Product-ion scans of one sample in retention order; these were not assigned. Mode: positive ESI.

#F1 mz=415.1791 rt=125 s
#m/z (Th),Relative
121.038,46
122.043,4
164.087,5
301.130,3
304.086,2
322.103,2
340.120,3
348.098,2
361.137,3
366.113,3
379.107,5
397.117,2
413.263,5
415.179,100

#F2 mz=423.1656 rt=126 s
#m/z (Th),Relative
105.041,4
114.101,25
115.102,5
121.038,100
122.042,14
130.977,8
164.086,16
198.041,3
283.088,4
331.098,5
423.163,38

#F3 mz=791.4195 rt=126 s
#m/z (Th),Relative
164.085,100
192.083,48
220.080,40
254.117,11
310.148,29
352.146,12
391.173,25
445.222,64
446.225,18
501.250,70
502.253,22
600.320,73
601.323,28
791.420,39

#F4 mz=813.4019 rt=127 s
#m/z (Th),Relative
415.179,8
415.680,4
416.182,2
423.165,1
813.402,100

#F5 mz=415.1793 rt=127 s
#m/z (Th),Relative
121.038,39
122.041,3
161.037,4
164.086,6
304.089,4
326.085,2
340.115,3
347.133,4
379.104,7
394.662,4
400.161,3
407.138,2
413.261,3
415.179,100

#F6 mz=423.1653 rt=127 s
#m/z (Th),Relative
114.100,12
115.105,2
121.038,100
122.042,6
161.040,2
164.086,6
291.007,2
308.043,2
339.099,3
379.079,2
382.152,2
414.157,4
421.235,2
423.166,39

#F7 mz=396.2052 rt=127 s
#m/z (Th),Relative
111.053,4
135.056,2
149.059,8
164.085,100
165.089,12
184.022,2
192.082,7
223.099,5
237.089,4
293.124,2
310.152,2
319.147,2
391.172,5
394.339,5

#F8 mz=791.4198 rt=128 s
#m/z (Th),Relative
164.085,100
165.089,12
192.083,49
220.080,39
310.147,29
352.146,11
391.173,24
445.222,62
446.225,17
501.251,69
502.253,22
600.321,67
601.324,27
791.419,35

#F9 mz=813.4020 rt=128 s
#m/z (Th),Relative
415.178,9
415.680,4
416.182,2
423.163,1
813.402,100

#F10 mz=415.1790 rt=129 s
#m/z (Th),Relative
121.038,49
122.042,4
164.084,4
304.085,5
313.098,3
331.111,3
340.116,3
347.132,3
379.104,5
384.127,2
394.665,3
395.166,2
413.258,3
415.178,100

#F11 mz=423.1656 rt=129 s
#m/z (Th),Relative
114.100,21
121.038,100
122.041,10
161.034,4
164.085,8
354.046,3
395.152,3
395.654,5
420.291,3
421.122,4
423.162,34

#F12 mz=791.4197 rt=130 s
#m/z (Th),Relative
164.085,100
165.089,12
192.083,49
220.080,40
310.148,28
352.145,11
391.173,24
445.222,62
446.225,17
501.250,69
502.254,21
600.321,65
601.324,27
791.419,34

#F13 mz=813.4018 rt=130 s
#m/z (Th),Relative
415.180,6
415.679,3
416.184,1
423.163,1
813.402,100

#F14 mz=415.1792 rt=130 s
#m/z (Th),Relative
121.038,47
122.043,9
161.038,4
164.086,4
198.038,3
295.078,2
301.129,3
304.089,6
340.120,5
361.094,4
366.112,3
379.100,5
413.263,3
415.179,100

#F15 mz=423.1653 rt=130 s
#m/z (Th),Relative
114.100,34
121.038,100
122.040,13
130.975,4
160.111,6
164.079,6
198.041,5
330.097,5
331.208,5
395.149,5
423.164,43

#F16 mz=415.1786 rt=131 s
#m/z (Th),Relative
121.038,44
122.042,4
161.039,5
164.084,3
262.070,3
301.129,2
304.088,3
340.114,5
379.102,7
394.673,3
397.107,2
413.260,8
413.315,2
415.178,100

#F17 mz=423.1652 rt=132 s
#m/z (Th),Relative
114.101,40
121.039,100
122.042,10
130.977,8
161.114,5
164.087,10
270.061,5
295.192,5
310.078,4
331.099,5
354.050,4
367.085,7
423.164,40

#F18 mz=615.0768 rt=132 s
#m/z (Th),Relative
198.040,4
210.130,13
318.231,3
369.050,3
391.029,4
408.095,4
415.178,4
450.108,20
452.104,6
579.098,100
580.103,30
581.095,37
582.097,7
615.078,7

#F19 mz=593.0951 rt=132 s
#m/z (Th),Relative
153.973,6
171.985,32
180.028,19
189.998,10
198.040,100
199.043,12
200.038,7
207.016,5
210.131,16
240.054,5
351.039,13
369.050,47
370.051,6
593.094,6

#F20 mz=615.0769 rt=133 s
#m/z (Th),Relative
198.038,5
210.132,15
391.032,6
408.093,8
410.092,5
415.179,5
450.107,25
451.112,5
452.107,6
579.099,100
580.100,29
581.097,34
582.103,9
615.073,6

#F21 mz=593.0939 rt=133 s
#m/z (Th),Relative
153.975,5
171.986,25
180.026,20
189.999,6
198.039,100
199.040,4
210.131,13
351.035,16
352.036,4
369.048,37
370.058,6
371.049,5
557.114,4
593.093,6

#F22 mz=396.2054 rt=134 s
#m/z (Th),Relative
111.054,5
115.932,6
121.040,5
149.067,4
164.085,100
165.089,14
192.083,9
223.099,4
237.091,4
254.118,6
366.286,4
391.169,6
394.254,4
394.344,7

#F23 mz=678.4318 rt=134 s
#m/z (Th),Relative
210.130,8
243.071,10
262.127,26
338.157,5
362.187,17
370.172,6
376.197,5
424.225,9
489.291,13
551.334,6
616.390,10
634.407,7
635.411,5
678.431,100

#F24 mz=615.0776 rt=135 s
#m/z (Th),Relative
198.040,5
210.131,21
211.135,4
391.031,9
408.096,5
450.108,17
451.114,5
452.099,5
493.096,4
579.097,100
580.102,24
581.096,32
582.094,6
615.077,5

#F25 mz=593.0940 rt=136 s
#m/z (Th),Relative
143.039,6
153.973,8
171.986,35
180.028,21
189.998,12
198.040,100
199.042,16
210.131,34
211.134,5
351.036,14
369.050,38
370.051,9
415.178,8
593.093,7

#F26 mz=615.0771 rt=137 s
#m/z (Th),Relative
198.036,5
210.131,23
224.146,5
369.051,4
391.030,10
408.103,7
450.105,20
451.108,6
452.106,10
579.098,100
580.099,33
581.094,37
582.093,12
615.075,4

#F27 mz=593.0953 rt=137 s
#m/z (Th),Relative
153.975,5
171.985,29
180.028,18
189.997,6
198.040,100
199.041,22
210.132,24
240.052,4
305.029,4
351.036,12
369.049,42
371.051,3
557.114,7
593.097,7

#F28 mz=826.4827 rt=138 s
#m/z (Th),Relative
116.044,14
156.079,44
182.097,13
213.142,23
243.156,20
270.193,36
345.118,28
397.299,100
398.301,23
430.173,69
431.177,17
557.279,39
558.283,13
826.483,15

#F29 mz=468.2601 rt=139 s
#m/z (Th),Relative
120.075,27
146.057,15
382.243,100
383.245,25
384.239,38
396.261,27
398.259,12
418.222,32
419.226,8
420.211,15
432.241,10
434.236,14
436.231,9
450.249,13

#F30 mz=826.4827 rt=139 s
#m/z (Th),Relative
116.044,20
128.081,16
156.079,46
213.142,21
243.155,14
270.193,32
345.118,25
397.300,100
398.301,25
430.174,59
431.178,14
557.278,39
558.282,13
826.483,17

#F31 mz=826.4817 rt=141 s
#m/z (Th),Relative
116.043,27
128.081,12
156.080,41
213.143,27
243.155,16
270.193,30
345.118,36
397.300,100
398.303,27
430.176,70
431.175,19
482.355,14
557.278,40
826.482,18

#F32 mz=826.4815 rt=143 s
#m/z (Th),Relative
116.044,21
128.081,12
156.079,53
213.144,15
243.156,30
270.192,33
345.118,27
397.298,100
398.303,22
430.173,68
431.178,20
557.275,42
558.283,14
826.480,19

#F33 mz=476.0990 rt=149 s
#m/z (Th),Relative
198.042,6
206.008,6
234.040,12
235.043,6
252.053,4
308.080,4
404.149,8
440.121,100
441.126,21
442.118,27
443.129,4
460.376,2
474.285,2

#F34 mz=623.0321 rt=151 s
#m/z (Th),Relative
289.931,6
331.945,12
351.952,9
393.964,23
413.971,15
415.967,14
455.983,19
457.980,7
475.990,24
477.985,38
540.004,97
541.008,11
558.015,31
623.032,100

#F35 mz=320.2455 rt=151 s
#m/z (Th),Relative
95.055,5
105.041,12
145.076,4
220.946,4
320.246,100

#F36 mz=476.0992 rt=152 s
#m/z (Th),Relative
198.039,6
234.038,10
235.049,6
308.080,9
354.232,5
404.150,4
440.122,100
441.124,27
442.118,29

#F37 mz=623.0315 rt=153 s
#m/z (Th),Relative
289.931,7
331.944,10
351.951,7
393.964,19
413.971,12
415.967,11
455.982,17
457.979,5
475.990,20
477.985,32
540.004,87
541.006,11
558.015,29
623.032,100

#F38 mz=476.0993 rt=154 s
#m/z (Th),Relative
198.037,6
206.009,4
234.044,8
354.233,4
440.123,100
441.123,20
442.122,38

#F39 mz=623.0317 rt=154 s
#m/z (Th),Relative
289.931,6
331.943,12
351.951,8
393.963,19
413.971,11
415.966,11
455.983,17
457.980,5
475.989,19
477.985,34
540.004,83
541.007,9
558.015,28
623.032,100

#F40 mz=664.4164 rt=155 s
#m/z (Th),Relative
210.132,8
260.111,9
268.140,6
278.125,5
310.153,11
320.250,6
392.198,5
410.217,7
424.229,7
505.292,7
537.313,9
614.383,4
632.384,10
664.415,100

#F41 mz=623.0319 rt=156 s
#m/z (Th),Relative
289.931,7
331.944,12
351.950,8
393.964,21
413.972,13
415.966,12
455.982,19
457.980,5
475.990,21
477.985,34
540.004,91
541.008,10
558.015,29
623.032,100

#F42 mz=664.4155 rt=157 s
#m/z (Th),Relative
210.132,11
220.115,6
260.112,20
278.123,7
310.150,9
378.179,7
392.196,5
395.247,8
410.208,14
424.224,9
537.310,9
614.378,7
632.392,6
664.415,100

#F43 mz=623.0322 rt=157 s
#m/z (Th),Relative
289.931,7
331.944,11
351.951,8
393.964,19
413.971,12
415.967,12
455.983,18
457.979,5
475.990,20
477.985,35
540.004,87
541.007,10
558.016,29
623.032,100

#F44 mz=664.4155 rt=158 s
#m/z (Th),Relative
210.133,7
220.118,6
260.112,9
278.123,5
310.151,9
320.244,6
410.213,9
411.213,5
424.228,4
505.281,7
537.311,12
632.385,8
633.396,8
664.414,100

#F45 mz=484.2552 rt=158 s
#m/z (Th),Relative
114.027,30
120.075,37
146.057,53
184.077,100
186.092,17
198.093,33
382.244,84
383.245,17
384.240,14
396.260,22
398.240,45
418.225,28
450.244,21
452.247,28

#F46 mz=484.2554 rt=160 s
#m/z (Th),Relative
114.027,50
120.075,60
146.058,77
184.077,95
198.094,46
382.245,100
383.242,18
384.244,33
396.260,26
398.242,61
418.221,27
420.218,22
450.248,23
452.244,28

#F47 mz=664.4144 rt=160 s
#m/z (Th),Relative
210.130,11
260.112,17
278.123,7
310.154,9
320.246,7
378.182,8
395.245,6
410.208,16
424.218,7
487.275,7
537.312,12
632.387,8
633.390,7
664.415,100

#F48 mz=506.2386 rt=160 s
#m/z (Th),Relative
166.062,43
182.060,9
196.079,4
226.088,4
238.089,100
239.092,12
416.272,7
417.275,6
418.204,10
452.249,8
453.252,6
454.252,4
470.264,11
471.269,6

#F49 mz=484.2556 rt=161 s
#m/z (Th),Relative
102.062,24
114.028,31
120.075,50
146.057,39
184.077,55
186.093,30
198.094,29
382.244,100
383.247,26
384.238,31
396.258,29
398.240,84
418.219,30
452.246,27

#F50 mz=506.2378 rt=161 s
#m/z (Th),Relative
164.050,5
166.061,57
182.059,10
196.074,6
226.090,6
238.089,100
239.091,12
267.130,6
416.269,10
452.247,12
454.247,8
470.257,16
486.206,5
504.355,6

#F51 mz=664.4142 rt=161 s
#m/z (Th),Relative
210.130,8
250.128,5
260.111,12
268.140,6
278.122,8
310.150,15
320.243,5
378.181,6
410.207,16
487.272,6
505.283,5
537.313,6
632.393,11
664.414,100

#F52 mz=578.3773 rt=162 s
#m/z (Th),Relative
141.026,17
155.043,12
168.077,19
200.146,9
228.143,11
250.126,61
268.139,27
395.245,22
519.336,9
532.370,94
533.376,26
537.346,27
538.355,10
578.377,100

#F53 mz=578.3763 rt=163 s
#m/z (Th),Relative
141.028,22
155.044,18
168.079,19
196.076,9
200.149,10
228.143,17
250.127,53
268.140,39
395.245,41
532.371,100
533.370,24
537.351,23
538.349,15
578.376,90

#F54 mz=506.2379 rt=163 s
#m/z (Th),Relative
120.076,7
164.047,17
166.062,94
180.080,7
182.059,12
197.083,7
226.085,11
238.090,100
239.092,10
434.240,12
452.246,20
453.253,11
454.243,10
470.258,29

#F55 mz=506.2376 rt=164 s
#m/z (Th),Relative
110.032,8
166.063,39
182.059,8
196.073,7
208.074,5
238.090,100
239.092,10
416.272,6
418.211,5
434.228,5
452.250,15
470.263,15
471.265,5
504.282,24

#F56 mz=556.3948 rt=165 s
#m/z (Th),Relative
86.065,18
100.083,94
101.088,5
125.069,4
131.022,8
193.064,3
200.146,75
201.149,17
224.110,4
228.143,100
229.146,15
376.276,5

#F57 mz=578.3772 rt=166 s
#m/z (Th),Relative
141.028,24
168.077,27
196.076,10
200.146,12
250.126,47
268.138,38
395.247,25
532.368,93
533.369,29
537.351,26
538.352,8
575.272,10
576.281,8
578.375,100

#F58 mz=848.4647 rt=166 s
#m/z (Th),Relative
164.898,1
452.252,1
470.168,1
579.259,4
594.939,1
597.267,1
694.325,16
695.334,7
696.319,2
697.333,1
846.448,2
848.465,100

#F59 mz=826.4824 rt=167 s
#m/z (Th),Relative
156.079,14
171.128,10
199.125,100
200.128,11
270.193,17
331.138,9
359.135,19
397.298,12
430.175,23
468.337,15
513.275,10
557.278,28
558.282,11
826.483,11

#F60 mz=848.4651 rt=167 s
#m/z (Th),Relative
470.167,1
579.256,3
580.264,1
597.274,1
598.275,1
694.326,16
695.328,6
696.326,2
846.448,2
848.465,100

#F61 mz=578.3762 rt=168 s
#m/z (Th),Relative
141.028,16
168.079,25
224.148,20
228.142,15
250.125,62
268.138,43
395.242,24
427.215,16
532.368,80
533.371,32
537.349,31
575.273,74
576.275,40
578.377,100

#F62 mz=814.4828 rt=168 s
#m/z (Th),Relative
100.083,22
128.082,25
156.080,100
213.143,52
359.132,49
371.282,73
372.285,21
444.193,54
445.194,20
456.338,37
513.282,18
571.295,50
572.298,22
814.488,29

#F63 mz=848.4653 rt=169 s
#m/z (Th),Relative
368.247,1
452.256,1
470.166,1
579.261,4
580.271,1
597.270,2
694.328,15
695.333,7
696.332,3
846.447,2
848.464,100

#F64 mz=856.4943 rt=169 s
#m/z (Th),Relative
121.038,10
156.079,16
183.129,20
211.126,36
243.156,11
270.194,28
397.299,100
398.302,32
430.174,10
442.174,32
460.184,15
569.278,20
838.483,9
856.491,10

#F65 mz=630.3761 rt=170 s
#m/z (Th),Relative
86.066,6
182.137,9
210.094,9
210.131,81
211.135,23
232.115,6
253.054,21
323.197,6
366.145,26
477.287,9
478.298,6
493.246,12
532.360,5
630.372,100

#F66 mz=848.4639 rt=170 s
#m/z (Th),Relative
470.171,2
579.259,4
580.264,3
597.264,2
694.327,18
695.328,7
696.326,5
697.333,1
846.439,1
848.464,100

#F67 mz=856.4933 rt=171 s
#m/z (Th),Relative
121.039,12
156.079,18
183.129,22
211.127,32
229.137,11
243.154,13
270.193,35
359.134,16
397.300,100
398.303,22
442.176,28
460.189,13
569.277,24
838.489,11

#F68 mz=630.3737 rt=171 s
#m/z (Th),Relative
156.114,5
182.135,7
210.092,6
210.131,75
211.132,22
232.113,6
253.054,12
355.249,7
366.146,20
392.236,5
477.290,14
493.251,18
494.248,5
630.374,100

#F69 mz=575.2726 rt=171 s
#m/z (Th),Relative
224.148,24
246.093,4
324.145,8
355.151,10
371.149,4
427.217,13
490.006,4
532.367,10
572.027,6
575.273,100

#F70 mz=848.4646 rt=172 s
#m/z (Th),Relative
255.154,1
410.958,1
470.167,3
579.262,4
580.273,2
694.329,23
695.330,11
696.334,3
846.448,2
848.464,100

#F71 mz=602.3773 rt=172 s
#m/z (Th),Relative
166.099,2
210.133,2
224.148,3
248.111,21
249.113,2
320.138,3
324.167,3
362.186,43
363.188,9
377.234,3
489.292,14
490.291,5
502.320,2
602.378,100

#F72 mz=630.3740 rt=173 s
#m/z (Th),Relative
96.016,7
182.140,7
210.131,97
211.136,30
253.055,18
276.111,7
323.185,6
366.144,25
367.148,8
390.180,7
477.292,12
493.250,14
503.284,5
630.373,100

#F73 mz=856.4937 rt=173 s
#m/z (Th),Relative
156.079,19
183.130,14
199.126,13
211.127,36
243.156,10
270.193,37
359.129,14
397.301,100
398.302,14
442.172,24
569.274,22
596.317,10
838.484,12
856.487,10

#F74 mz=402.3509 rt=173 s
#m/z (Th),Relative
113.934,3
115.932,11
133.946,9
247.919,4
283.250,100
284.256,17
311.945,5
373.953,4
400.277,11
402.351,6

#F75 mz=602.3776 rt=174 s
#m/z (Th),Relative
166.061,2
224.149,7
230.102,2
246.133,2
248.110,29
249.114,2
320.134,3
362.186,54
363.188,9
377.236,3
489.291,11
490.292,5
502.326,2
602.377,100

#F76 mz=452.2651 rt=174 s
#m/z (Th),Relative
88.045,9
102.062,52
120.075,24
121.075,5
348.280,5
380.307,11
384.262,19
385.253,10
387.237,6
398.279,13
400.276,5
416.286,100
417.285,20
418.287,25

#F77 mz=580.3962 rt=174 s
#m/z (Th),Relative
152.047,5
210.132,11
212.114,2
224.148,100
225.152,16
322.186,3
323.195,1
340.195,2
577.272,3
578.273,1

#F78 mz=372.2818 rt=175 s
#m/z (Th),Relative
81.038,4
93.042,4
95.056,4
105.041,100
106.044,11
107.058,6
109.071,4
119.055,4
121.074,7
122.071,24
135.092,6
148.051,5
159.094,5
190.140,4

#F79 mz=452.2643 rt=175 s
#m/z (Th),Relative
70.031,6
88.045,9
95.056,6
102.062,59
103.067,4
120.076,37
380.307,4
384.259,25
385.242,9
386.253,9
398.273,6
416.287,100
417.290,27
418.284,31

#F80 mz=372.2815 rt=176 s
#m/z (Th),Relative
81.038,4
93.039,3
105.041,100
106.045,10
107.056,4
109.073,3
116.043,4
121.074,3
122.070,19
145.077,3
147.092,4
148.055,5
204.120,4
286.203,4

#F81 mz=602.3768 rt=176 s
#m/z (Th),Relative
166.062,2
210.132,3
224.146,4
248.111,25
249.115,3
291.077,2
348.173,2
362.187,51
363.189,12
364.198,3
489.291,12
490.296,5
558.014,2
602.378,100

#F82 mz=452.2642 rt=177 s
#m/z (Th),Relative
70.032,9
88.045,8
102.062,75
103.066,5
120.075,45
121.076,3
348.282,4
384.259,24
385.257,8
386.257,12
398.275,8
416.285,100
417.289,25
418.284,28

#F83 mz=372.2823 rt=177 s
#m/z (Th),Relative
95.055,3
103.024,3
105.042,100
106.045,11
107.057,4
121.074,3
122.071,20
148.051,4
190.101,3
251.183,4
286.205,6
288.220,5
297.978,2
372.281,4

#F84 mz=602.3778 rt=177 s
#m/z (Th),Relative
138.033,2
166.100,2
224.146,4
248.110,22
249.113,3
320.138,3
348.170,3
362.185,45
363.190,9
377.230,2
489.289,10
490.294,4
558.009,2
602.375,100

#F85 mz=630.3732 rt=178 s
#m/z (Th),Relative
138.105,4
182.134,4
210.132,67
211.134,19
239.037,10
276.110,4
323.184,5
324.190,4
366.144,21
367.149,4
376.163,7
493.250,19
494.253,5
630.372,100

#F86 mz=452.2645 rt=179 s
#m/z (Th),Relative
70.031,8
88.045,12
102.063,63
103.067,4
120.075,44
380.310,5
384.259,23
385.255,8
386.256,8
398.273,10
400.270,4
416.285,100
417.288,20
418.284,28

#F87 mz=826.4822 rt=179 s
#m/z (Th),Relative
116.044,18
128.082,14
156.079,54
213.142,24
256.178,36
359.133,23
383.283,100
384.286,25
444.189,62
445.194,14
468.338,11
571.293,38
572.297,14
826.484,20

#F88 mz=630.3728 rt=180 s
#m/z (Th),Relative
100.085,4
168.079,5
182.135,9
210.131,75
211.134,23
232.115,6
239.037,12
250.126,7
366.144,20
376.165,11
406.251,6
493.248,12
494.256,5
630.372,100

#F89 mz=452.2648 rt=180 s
#m/z (Th),Relative
71.016,6
88.045,12
102.062,81
120.075,50
146.057,10
184.078,13
198.092,6
384.257,33
385.258,9
386.257,13
398.275,15
416.286,100
417.292,27
418.284,35

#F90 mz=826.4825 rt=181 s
#m/z (Th),Relative
116.044,14
128.082,14
156.079,51
213.142,26
243.154,12
256.176,39
359.132,27
383.283,100
384.286,28
444.191,64
445.192,18
571.294,38
572.297,13
826.482,16

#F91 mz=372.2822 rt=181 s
#m/z (Th),Relative
95.057,3
96.058,4
103.025,5
105.041,100
106.045,11
107.057,3
109.039,3
109.074,4
120.054,7
121.073,5
122.071,27
135.091,4
148.051,5
247.920,4

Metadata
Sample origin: Moorena bouillonii
Instrument: impact HD
Latitude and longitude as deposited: 16.85 N, 112.35 E
Extract: dichloromethane-methanol (2:1)
Material: cyanobacterial biomass
Shrimp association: shrimp
Setting: Paracel Islands
Title: Moorena bouillonii extracts
Keywords: Cyanobacterium, Moorena bouillonii
